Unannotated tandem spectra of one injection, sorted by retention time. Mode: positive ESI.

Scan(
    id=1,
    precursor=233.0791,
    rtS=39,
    mz=[84.9586,85.9639,100.1152,105.0325,106.0372,116.9619,125.9929,138.0671,144.0008,161.0237,162.9671,162.9952,174.9969,178.9584,193.0502,197.0189,215.0245,233.0757],
    intensity=[19,9,9,21,10,12,18,10,20,10,30,11,9,10,10,12,12,100]
)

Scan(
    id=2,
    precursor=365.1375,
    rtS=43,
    mz=[77.0369,121.0653,124.0759,162.0772,180.0920,198.9798,219.0315,226.0767,230.1377,231.0362,233.0853,243.1153,246.8545,251.1393,259.0957,305.0422,311.1592,365.1423],
    intensity=[4,5,5,6,6,4,4,5,4,6,5,4,4,4,4,5,4,100]
)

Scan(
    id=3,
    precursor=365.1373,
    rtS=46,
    mz=[86.0978,93.0682,121.0672,123.0620,129.0238,131.9497,173.0080,184.1753,202.9055,219.1373,231.0560,252.0533,272.0142,276.1412,283.0441,306.0440,322.2753,365.1350],
    intensity=[5,5,6,5,6,4,4,5,5,8,5,6,5,5,5,6,8,100]
)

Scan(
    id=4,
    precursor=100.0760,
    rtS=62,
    mz=[99.0472,100.0582,100.0763],
    intensity=[23,15,100]
)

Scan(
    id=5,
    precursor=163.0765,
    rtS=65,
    mz=[78.9850,84.9599,95.0469,102.9714,105.0336,112.9757,116.0471,120.0875,134.0861,134.9711,145.0163,163.0775],
    intensity=[10,100,8,30,74,6,6,5,6,8,11,52]
)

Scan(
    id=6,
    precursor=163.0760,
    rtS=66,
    mz=[84.9590,85.0865,89.9379,100.9900,102.9699,103.0454,104.9740,105.0346,116.9510,120.0827,130.9360,137.0753,143.0417,143.9543,145.1040,146.9689,163.0774],
    intensity=[85,10,11,11,45,10,12,100,10,13,13,9,8,12,7,12,88]
)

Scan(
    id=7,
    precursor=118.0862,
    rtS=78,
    mz=[100.9309,118.0876],
    intensity=[5,100]
)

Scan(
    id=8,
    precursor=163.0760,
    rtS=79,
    mz=[77.0336,79.0538,84.9588,93.0683,101.0595,102.9707,105.0339,105.9340,105.9920,109.1091,115.0255,127.0662,127.9751,134.9591,145.0169,152.9538,153.0065,163.0777],
    intensity=[5,6,100,7,7,8,39,5,6,6,8,5,7,5,8,5,6,63]
)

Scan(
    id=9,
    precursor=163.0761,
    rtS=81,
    mz=[77.0382,84.9592,90.9447,95.0512,102.9677,105.0333,106.0715,113.0642,118.9427,118.9687,120.0274,123.0044,131.9970,136.9551,144.9553,145.0130,148.9614,163.0777],
    intensity=[6,100,5,6,18,36,5,4,6,4,5,7,6,8,6,7,4,62]
)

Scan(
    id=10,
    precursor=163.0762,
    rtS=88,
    mz=[77.0023,80.9914,84.9599,85.9626,92.9483,102.9472,102.9722,105.0331,105.9351,119.9792,120.0417,120.0725,128.9888,134.9734,145.0181,146.0884,155.1072,163.0782],
    intensity=[8,10,93,10,8,7,29,94,10,13,6,11,10,14,16,8,11,100]
)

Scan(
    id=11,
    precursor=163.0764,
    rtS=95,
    mz=[77.0380,81.0334,83.0541,84.9594,100.9660,100.9878,102.9695,105.0343,109.0646,118.9447,120.9822,132.9603,143.9608,143.9967,144.9898,145.0180,147.0650,163.0778],
    intensity=[23,10,7,56,5,6,8,100,6,5,5,6,8,6,6,13,8,69]
)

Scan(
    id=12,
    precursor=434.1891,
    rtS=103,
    mz=[102.9467,118.0864,127.0898,139.0954,143.0266,151.0845,169.0978,201.0531,227.0428,228.1181,306.1321,311.1510,329.1738,340.0544,374.1719,392.1838,417.1674,434.1915],
    intensity=[4,6,4,5,4,6,13,4,4,4,6,4,7,6,4,4,7,100]
)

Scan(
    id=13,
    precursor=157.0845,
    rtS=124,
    mz=[82.0644,98.9855,112.0756,114.0246,116.0375,116.9870,120.0276,128.0391,129.0598,137.9679,138.1333,139.0767,157.0857],
    intensity=[4,12,8,12,10,8,10,14,11,11,10,7,100]
)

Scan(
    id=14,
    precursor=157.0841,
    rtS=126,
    mz=[97.0666,111.0802,112.0250,112.0773,113.9999,114.9828,128.0613,128.1063,129.0322,129.0656,130.9803,131.0009,139.0683,141.0903,141.8192,157.0836],
    intensity=[12,8,16,18,8,10,15,5,10,12,10,13,8,19,9,100]
)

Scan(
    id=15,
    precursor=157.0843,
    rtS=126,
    mz=[78.9990,98.9838,106.9822,108.9903,111.9765,112.0292,113.0574,113.0811,121.1018,132.9978,139.0751,153.0405,157.0830],
    intensity=[9,9,8,12,15,12,5,11,10,10,8,8,100]
)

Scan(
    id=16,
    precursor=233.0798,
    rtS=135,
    mz=[84.9586,100.9716,100.9937,118.9453,125.9853,128.9896,143.0329,143.9996,163.0281,174.9908,178.0659,181.0423,183.0138,187.0107,191.0268,204.1289,204.9759,233.0809],
    intensity=[54,8,10,9,10,9,9,14,9,16,8,8,11,10,11,8,8,100]
)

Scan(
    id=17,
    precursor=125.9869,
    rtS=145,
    mz=[80.9936,84.9596,85.0176,96.0350,97.9921,98.0587,100.9917,105.0394,107.0478,109.0280,110.0302,110.9734,111.0392,113.0361,114.0440,115.9994,120.9772],
    intensity=[6,100,13,7,7,5,9,12,6,13,6,6,9,7,18,17,7]
)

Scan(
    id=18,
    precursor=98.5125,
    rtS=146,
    mz=[87.0033,95.0118,96.0100,97.0096],
    intensity=[51,55,100,52]
)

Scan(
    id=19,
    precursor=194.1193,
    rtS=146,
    mz=[77.0399,81.0461,86.0941,99.0024,107.0511,112.9918,121.0349,135.0429,135.1039,149.0011,149.0537,165.0056,169.9762,170.1195,170.9709,178.0957,183.0190,194.1199],
    intensity=[5,5,5,7,10,7,6,23,5,7,7,5,9,7,5,8,16,100]
)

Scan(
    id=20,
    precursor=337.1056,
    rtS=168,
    mz=[97.0648,120.0815,123.0429,134.0610,137.0436,143.1056,181.0498,192.0654,195.0991,208.1304,246.1131,255.1005,275.1753,282.1512,317.1828,320.2037,335.2013,337.1070],
    intensity=[5,7,5,6,5,5,5,5,5,5,5,5,5,5,6,9,5,100]
)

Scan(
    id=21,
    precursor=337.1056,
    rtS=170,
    mz=[105.0712,112.0821,174.1469,181.0880,182.1190,195.1061,211.1452,217.0981,220.1387,252.1633,291.1736,291.2169,300.1786,317.1505,318.1942,321.2147,335.1994,337.1077],
    intensity=[5,5,11,6,5,6,7,6,6,8,6,7,6,7,7,6,13,100]
)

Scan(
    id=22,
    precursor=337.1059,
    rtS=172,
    mz=[89.0606,109.0641,117.0679,120.0794,121.0649,143.1082,178.1174,193.0861,196.1358,197.1131,202.1101,219.1180,220.1104,230.1584,300.1774,335.1653,335.1857,337.1063],
    intensity=[4,4,4,9,6,4,4,4,4,3,3,4,4,5,3,7,8,100]
)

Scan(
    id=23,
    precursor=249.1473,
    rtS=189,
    mz=[80.9622,95.0510,107.0490,108.0799,112.1128,117.0813,118.0638,133.1011,137.0612,137.0947,148.0554,163.9939,198.0860,200.0275,204.1628,208.1341,221.1099,249.1480],
    intensity=[5,6,12,6,5,5,5,5,6,6,8,5,5,7,5,5,5,100]
)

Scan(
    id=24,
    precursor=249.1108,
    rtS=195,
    mz=[83.0075,95.0474,95.0853,102.0342,105.0701,107.0470,114.0422,117.9916,122.0848,143.0562,147.0160,154.1224,174.0690,176.1458,187.2424,201.0844,241.1706,249.1124],
    intensity=[7,7,14,8,16,7,7,7,8,7,7,10,10,9,7,7,9,100]
)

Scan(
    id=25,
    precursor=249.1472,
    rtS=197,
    mz=[83.0512,107.0872,112.0287,143.0495,149.9466,150.0432,150.0939,175.0868,190.1258,195.0878,204.0382,221.0449,223.1869,232.1381,234.1684,234.1898,239.1094,249.1480],
    intensity=[7,16,10,6,7,7,9,9,11,7,7,7,8,10,8,10,8,100]
)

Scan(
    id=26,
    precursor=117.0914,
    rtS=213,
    mz=[89.0799,114.0430,115.0555],
    intensity=[51,100,64]
)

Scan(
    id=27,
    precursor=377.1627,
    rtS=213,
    mz=[105.0344,117.0011,160.9920,179.0020,191.0613,197.0121,197.0851,206.0892,209.0647,215.0240,258.1026,259.1056,260.0960,277.0728,295.0854,313.1003,375.2773],
    intensity=[4,1,8,9,1,7,12,7,2,8,100,6,1,2,4,3,1]
)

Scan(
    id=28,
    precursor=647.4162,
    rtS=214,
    mz=[105.0337,106.0347,117.0914,120.0818,121.0659,123.0469,141.0740,149.0607,163.0762,164.0805,165.0829,179.0044,239.1299,240.1332,337.1111,394.2026,407.2031,409.2093],
    intensity=[10,2,25,1,2,2,1,1,100,8,2,2,51,4,2,1,1,2]
)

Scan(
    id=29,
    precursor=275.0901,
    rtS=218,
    mz=[93.0296,95.0854,113.0645,121.0680,123.0642,125.1002,130.9697,133.1076,140.9857,147.1177,149.0554,154.0639,172.1449,174.0894,187.0523,200.1555,206.1060,275.0930],
    intensity=[7,13,8,8,9,10,8,8,7,7,10,11,8,8,8,9,8,100]
)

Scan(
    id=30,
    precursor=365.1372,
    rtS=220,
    mz=[85.0253,109.0876,112.9921,123.0426,128.0749,129.0602,130.1258,134.1035,139.1144,166.1269,180.1375,224.1483,232.2081,262.7201,346.2092,363.1791,363.2160,365.1388],
    intensity=[9,5,5,5,5,4,6,5,6,6,7,5,7,5,5,13,9,100]
)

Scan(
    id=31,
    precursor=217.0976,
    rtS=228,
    mz=[83.0529,105.0338,146.9689,149.0201,152.0423,156.1086,159.1597,163.0329,163.1150,165.0648,173.1021,177.0866,177.1505,179.0012,184.0933,185.0150,195.0581,217.0962],
    intensity=[7,17,8,7,7,10,6,7,6,7,8,7,6,6,7,7,11,100]
)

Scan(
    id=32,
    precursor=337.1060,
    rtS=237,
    mz=[107.0872,110.0573,121.1005,130.0665,144.0989,150.1146,151.1161,168.1401,171.1078,241.1337,251.2457,256.1374,257.9926,294.1911,295.0547,313.0697,335.2234,337.1066],
    intensity=[1,1,1,3,1,1,1,1,1,1,2,1,1,1,1,1,42,100]
)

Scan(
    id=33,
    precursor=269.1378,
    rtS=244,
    mz=[116.0034,137.0987,138.0472,140.0026,143.1432,166.1208,167.0734,181.0887,190.1171,202.1163,207.0638,213.0731,217.0847,224.2015,227.1161,239.1483,256.1341,269.1350],
    intensity=[6,6,6,6,6,7,6,6,6,6,6,6,7,6,7,10,7,100]
)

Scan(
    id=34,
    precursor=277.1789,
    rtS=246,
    mz=[79.0575,95.0855,100.9878,111.0828,115.0770,123.0797,133.1002,135.1185,143.0646,149.0670,176.0706,208.1832,223.0526,234.1092,258.1809,259.1788,275.2017,277.1805],
    intensity=[7,13,4,5,5,5,4,6,7,6,5,5,5,5,4,6,7,100]
)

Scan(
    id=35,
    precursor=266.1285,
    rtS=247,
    mz=[89.0233,110.9739,112.9563,126.9707,130.9998,135.0275,140.0055,145.0883,152.0706,154.0026,163.0082,172.9748,182.0366,183.0360,201.0436,219.0537,221.0721,237.0663],
    intensity=[74,17,13,35,15,18,34,16,14,73,100,14,35,27,23,68,18,29]
)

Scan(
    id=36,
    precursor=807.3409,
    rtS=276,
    mz=[107.0817,121.0628,131.0858,133.1019,141.0706,145.1016,155.0864,184.0722,187.1111,194.1027,237.1471,259.2102,415.2978,515.2994,525.0299,687.3039,805.4733,807.3376],
    intensity=[11,13,17,9,11,12,11,14,11,12,10,10,25,11,9,10,12,100]
)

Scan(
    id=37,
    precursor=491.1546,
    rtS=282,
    mz=[77.0384,105.0336,106.0367,117.0019,149.0603,150.0637,160.9922,179.0023,197.0130,215.0238,249.0455,267.0546,285.0659,334.0979,335.1006,371.0814,475.1078,476.1096],
    intensity=[3,33,3,2,28,2,13,12,12,8,2,2,2,100,9,3,5,2]
)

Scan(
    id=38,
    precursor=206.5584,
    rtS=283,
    mz=[77.0392,105.0343,106.0357,108.0790,117.0032,132.9728,139.0724,149.0921,150.1247,150.9813,159.1043,160.9898,179.0020,181.0082,193.9779,197.0140,197.9936,200.9995],
    intensity=[9,100,6,5,5,9,4,3,7,4,5,4,15,4,5,21,4,4]
)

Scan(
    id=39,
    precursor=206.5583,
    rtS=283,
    mz=[77.0378,95.0498,105.0332,106.0370,126.9802,132.9710,146.9896,147.9838,150.1280,160.9921,161.9954,179.0021,180.0109,194.0889,194.9766,195.0471,197.0132,204.0452],
    intensity=[5,6,100,7,3,4,4,5,4,15,3,10,4,3,3,5,36,3]
)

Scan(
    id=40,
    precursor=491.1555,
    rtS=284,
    mz=[77.0390,95.0839,105.0329,106.0371,117.0004,136.9243,149.0603,160.9936,179.0024,180.0042,197.0149,215.0264,285.0620,291.1704,334.0990,335.1012,470.3594,475.1122],
    intensity=[4,2,21,2,2,2,21,6,10,2,7,9,3,2,100,12,2,3]
)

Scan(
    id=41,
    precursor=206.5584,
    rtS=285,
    mz=[81.0682,94.0653,95.0508,105.0347,106.0374,121.0025,147.1383,149.0595,150.9872,160.9915,163.0126,165.0834,179.0036,180.0134,185.1037,195.0518,196.1220,197.0089],
    intensity=[5,6,4,100,3,3,4,5,5,18,3,3,8,3,3,6,3,6]
)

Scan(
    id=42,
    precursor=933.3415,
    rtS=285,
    mz=[149.0619,160.9910,179.0026,187.0074,197.0131,249.0450,267.0570,337.1077,371.0829,451.0403,469.0458,470.0545,471.0495,619.2259,620.2295,621.2316,637.2321,638.2437],
    intensity=[20,47,23,9,27,8,11,9,13,22,59,9,8,100,40,13,9,8]
)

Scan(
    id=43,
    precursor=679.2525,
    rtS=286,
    mz=[95.0858,149.0572,160.9981,179.0035,197.0140,337.1081,338.1098,339.1161,365.1369,365.2315,366.1412,469.0527,619.2316,620.2288,635.1887,636.2106,637.2482,677.1793],
    intensity=[5,6,7,6,7,63,8,5,100,6,12,6,12,6,4,4,4,4]
)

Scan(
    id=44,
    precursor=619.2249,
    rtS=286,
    mz=[125.0957,149.0601,160.9931,179.0027,197.0131,197.0823,215.0226,227.9276,229.9202,249.0421,267.0533,285.0589,307.1547,337.1033,371.0851,389.0858,469.0492,619.2305],
    intensity=[16,27,59,32,37,15,25,18,18,27,29,20,15,21,15,15,19,100]
)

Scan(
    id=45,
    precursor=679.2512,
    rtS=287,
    mz=[133.1045,143.0862,149.0585,160.9919,205.1230,283.0276,337.1079,337.2791,338.1038,345.0745,363.2131,365.1366,366.1397,469.0475,496.2995,619.2376,621.2150,635.1853],
    intensity=[6,6,8,9,5,10,44,6,8,8,5,100,32,6,5,19,7,6]
)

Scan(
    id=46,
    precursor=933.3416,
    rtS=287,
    mz=[149.0591,160.9926,179.0031,187.0111,197.0117,285.0625,337.1026,371.0771,390.1008,451.0349,469.0488,470.0523,619.2258,620.2267,621.2264,622.2365,637.2383,667.2993],
    intensity=[7,19,31,8,21,10,10,8,6,11,57,11,100,14,9,8,10,7]
)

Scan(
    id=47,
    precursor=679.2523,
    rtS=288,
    mz=[109.1003,127.0361,227.1347,245.2291,263.2417,264.2484,267.0559,337.1047,338.1096,339.1118,365.1402,366.1377,371.0841,469.0485,619.2294,620.2162,637.2354,676.4967],
    intensity=[8,7,8,6,10,6,7,68,21,6,100,28,9,8,20,10,7,6]
)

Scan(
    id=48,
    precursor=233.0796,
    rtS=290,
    mz=[105.0681,107.0841,112.9902,131.0006,144.0014,160.9895,163.1180,165.0891,172.9755,173.0552,173.1096,173.1537,177.0457,181.1785,197.0035,221.0198,221.8011,233.0820],
    intensity=[5,5,7,9,9,7,11,11,7,11,9,5,10,8,8,9,11,100]
)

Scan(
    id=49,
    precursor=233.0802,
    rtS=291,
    mz=[105.0340,125.0327,125.1360,142.0627,143.9832,149.1397,154.1679,178.1196,179.1054,181.0578,190.1620,197.0432,204.1817,233.0824],
    intensity=[12,12,11,14,6,16,11,9,12,10,7,9,7,100]
)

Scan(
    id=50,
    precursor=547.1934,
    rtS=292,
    mz=[107.0870,120.0835,131.0823,184.0736,197.0122,200.0718,233.0784,234.1170,337.1068,338.1093,379.0196,389.1591,407.0603,520.0579,544.3293,545.2544,545.2944,545.3445],
    intensity=[6,5,6,5,5,5,18,5,100,11,5,5,5,5,9,5,8,26]
)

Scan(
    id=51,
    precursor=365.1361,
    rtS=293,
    mz=[81.0342,99.0842,109.1032,114.9555,133.0861,133.1002,146.1134,152.1137,163.0737,170.0860,201.0499,209.7827,220.0698,287.1943,302.0963,303.1593,321.2788,332.1645],
    intensity=[55,67,55,64,56,100,74,58,55,55,53,62,67,53,73,59,83,77]
)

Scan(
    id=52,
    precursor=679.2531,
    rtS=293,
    mz=[95.0504,137.1320,151.0652,184.0703,205.1983,223.0634,337.1030,338.1099,339.1792,365.0238,365.1372,366.1424,367.1275,383.2837,402.2252,491.1908,545.2252,677.3814],
    intensity=[5,5,4,5,5,6,44,14,5,5,100,10,4,5,4,5,6,8]
)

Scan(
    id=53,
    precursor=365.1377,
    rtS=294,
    mz=[93.0695,107.0860,110.1059,121.1025,135.1182,142.0437,147.1169,148.0439,191.0722,192.1408,203.1090,290.1703,293.2054,313.0932,322.9755,341.1303,363.2519,365.1412],
    intensity=[9,7,7,7,9,6,14,6,6,6,6,7,6,6,6,11,12,100]
)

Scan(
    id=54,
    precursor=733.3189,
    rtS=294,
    mz=[118.0753,157.1015,184.0730,185.0452,239.0845,293.2086,296.1523,315.1984,369.2234,373.1857,391.1599,419.2097,433.2089,493.2300,494.2285,553.2496,613.2640,733.3161],
    intensity=[9,63,8,7,27,8,7,7,8,9,8,11,22,9,8,11,9,100]
)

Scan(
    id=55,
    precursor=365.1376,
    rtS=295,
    mz=[104.1059,111.1174,119.0856,125.0999,135.1165,137.0956,140.0677,149.1339,161.1274,198.0628,203.0794,209.1255,211.1329,228.1181,233.1525,248.9655,263.2455,365.1370],
    intensity=[9,11,15,11,16,9,9,11,8,8,13,12,14,9,13,8,8,100]
)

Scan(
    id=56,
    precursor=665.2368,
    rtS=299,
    mz=[89.0600,102.0718,105.0705,133.0876,146.0944,175.1012,218.1647,221.1362,337.0496,337.1063,338.1090,339.1121,351.0582,351.1221,352.1240,353.1253,381.2363,663.4038],
    intensity=[8,3,2,3,2,2,2,2,2,60,11,2,2,100,16,5,2,3]
)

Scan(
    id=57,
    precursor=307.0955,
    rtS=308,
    mz=[83.0517,83.0706,95.0508,105.0359,112.9933,163.0772,165.0940,165.9980,174.9907,220.2092,265.0703,267.0456,276.1022,285.1334,288.2431,291.2253,305.2180,307.0979],
    intensity=[13,11,12,23,13,100,26,13,17,13,12,12,12,12,15,14,15,54]
)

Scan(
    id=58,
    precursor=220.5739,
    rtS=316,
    mz=[77.0391,90.9764,105.0336,122.0626,130.9978,147.1176,150.9835,152.9841,159.1189,165.0229,165.9907,178.9856,179.0045,194.9677,197.0162,197.9834,201.0063,215.0253],
    intensity=[15,5,100,4,5,5,9,5,8,5,6,4,20,4,12,4,4,24]
)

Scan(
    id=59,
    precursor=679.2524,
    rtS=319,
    mz=[87.0430,89.0588,125.1317,163.0765,165.0935,177.1177,179.1831,184.0709,337.1045,338.1086,339.1144,365.1364,366.1396,595.3290,676.3983,676.8998,677.3333,677.4075],
    intensity=[4,8,5,9,10,7,5,9,100,22,7,66,19,5,24,13,7,14]
)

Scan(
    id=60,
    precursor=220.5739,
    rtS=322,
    mz=[77.0397,105.0336,105.0680,106.0391,107.0916,108.9708,117.0012,126.9830,146.0948,160.9942,163.0249,163.0777,179.0035,182.9753,196.9819,197.0140,209.0696,215.0243],
    intensity=[4,100,3,8,3,4,4,6,4,9,4,3,16,5,4,17,10,30]
)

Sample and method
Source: Homo sapiens
Instrument: maXis
Preparation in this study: Stool extracted with ethanol/methanol, injected in 50% MeOH, C18 reversed-phase UHPLC, Bruker maXis Impact, positive-mode LC-MS/MS.
Sample: material: stool; recent antibiotic use: <1 month; extract: ethanol extraction
Study: CMI - UVA Fecal Metabolomics 10.11.2018
